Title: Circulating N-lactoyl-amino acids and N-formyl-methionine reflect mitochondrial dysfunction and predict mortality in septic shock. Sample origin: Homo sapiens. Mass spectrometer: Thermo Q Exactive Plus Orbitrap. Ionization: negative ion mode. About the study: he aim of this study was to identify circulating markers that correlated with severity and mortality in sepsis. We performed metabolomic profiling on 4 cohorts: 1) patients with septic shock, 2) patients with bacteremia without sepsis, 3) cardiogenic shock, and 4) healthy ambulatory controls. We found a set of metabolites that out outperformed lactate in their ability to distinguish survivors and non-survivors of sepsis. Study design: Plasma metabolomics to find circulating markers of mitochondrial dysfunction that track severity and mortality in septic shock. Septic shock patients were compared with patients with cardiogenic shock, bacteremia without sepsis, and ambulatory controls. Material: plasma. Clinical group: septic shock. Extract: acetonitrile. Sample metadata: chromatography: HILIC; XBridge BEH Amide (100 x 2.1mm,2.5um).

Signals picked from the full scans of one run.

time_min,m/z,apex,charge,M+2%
1.61,133.968,1.2e5,-,-
1.61,179.072,1.1e5,-,-
1.61,265.075,1.1e5,-,-
1.61,311.223,1.0e5,-,-
1.61,443.175,1.0e5,-,-
1.61,295.808,9.4e4,-,-
1.61,197.013,7.0e4,-,-
1.63,759.566,1.1e6,1,-
1.63,164.039,1.0e6,-,-
1.63,149.024,9.9e5,-,-
1.63,761.581,7.8e5,1,-
1.63,202.051,4.2e5,-,-
1.63,787.598,3.5e5,1,-
1.63,173.118,2.8e5,-,-
1.63,301.083,2.2e5,-,-
1.63,113.024,1.5e5,-,-
1.63,733.551,1.5e5,-,-
1.63,259.166,1.2e5,-,-
1.63,145.041,1.1e5,-,-
1.63,498.290,1.1e5,-,-
1.63,219.087,9.6e4,-,-
1.63,181.087,6.9e4,-,-
1.65,423.239,1.1e6,1,-
1.65,136.007,3.0e5,-,-
1.65,298.072,2.9e5,-,-
1.65,263.129,2.2e5,-,-
1.65,300.120,2.1e5,-,-
1.65,406.224,2.0e5,-,-
1.65,222.114,1.8e5,-,-
1.65,127.015,1.3e5,-,-
1.65,313.047,7.9e4,-,-
1.65,143.046,6.1e4,-,-
1.65,111.975,5.9e4,-,-
1.65,135.045,5.4e4,-,-
1.67,516.138,4.1e5,-,-
1.67,283.109,4.0e5,1,-
1.67,524.227,3.2e5,1,-
1.67,447.103,3.1e5,-,-
1.67,247.083,3.0e5,-,-
1.67,626.347,2.5e5,-,-
1.67,424.198,2.2e5,1,-
1.67,510.098,2.0e5,-,-
1.67,113.036,1.9e5,-,-
1.67,112.972,1.9e5,-,-
1.67,819.551,1.8e5,1,-
1.67,821.567,1.2e5,-,-
1.67,233.052,7.9e4,-,-
1.67,506.216,5.9e4,-,-
1.69,602.347,1.2e6,1,9
1.69,582.378,1.0e6,1,-
1.69,209.130,1.0e6,-,-
1.69,392.074,2.9e5,-,-
1.69,605.321,1.9e5,-,-
1.69,585.331,1.8e5,-,-
1.69,142.095,1.5e5,-,-
1.69,565.363,1.4e5,-,-
1.69,585.353,1.4e5,-,-
1.69,843.551,8.7e4,-,-
1.69,178.051,5.8e4,-,-
1.69,111.979,5.3e4,-,-
1.71,249.008,1.1e6,1,-
1.71,254.623,9.7e5,2,-
1.71,563.347,2.7e5,-,-
1.71,583.337,2.7e5,-,-
1.71,666.253,1.3e5,-,-
1.71,538.206,9.9e4,-,-
1.71,526.295,8.1e4,-,-
1.71,271.048,5.5e4,-,-
1.73,449.255,1.1e6,1,-
1.73,557.321,1.1e6,1,-
1.73,537.331,9.3e5,1,-
1.73,579.152,7.1e5,1,-
1.73,524.279,5.5e5,1,-
1.73,330.092,5.5e5,-,-
1.73,512.250,4.2e5,1,-
1.73,581.321,3.1e5,1,-
1.73,561.331,2.9e5,1,-
1.73,480.309,2.9e5,-,-
1.73,472.166,1.9e5,-,-
1.73,556.326,1.3e5,-,-
1.73,300.200,1.1e5,-,-
1.73,540.331,8.5e4,-,-
1.73,167.066,6.4e4,-,-
1.73,143.991,5.2e4,-,-
1.75,500.279,5.3e5,1,-
1.75,328.162,1.8e5,2,-
1.75,212.909,1.5e5,-,-
1.75,150.921,1.1e5,-,-
1.75,214.907,9.6e4,-,-
1.75,197.155,7.1e4,-,-
1.75,124.984,7.0e4,-,-
1.75,522.211,7.0e4,-,-
1.77,161.914,7.8e5,-,-
1.77,245.895,7.7e5,-,-
1.77,247.003,4.0e5,-,-
1.77,478.294,2.1e5,1,-
1.77,195.953,1.6e5,-,-
1.77,552.331,1.6e5,1,-
1.77,255.631,1.5e5,-,-
1.77,248.894,1.5e5,-,-
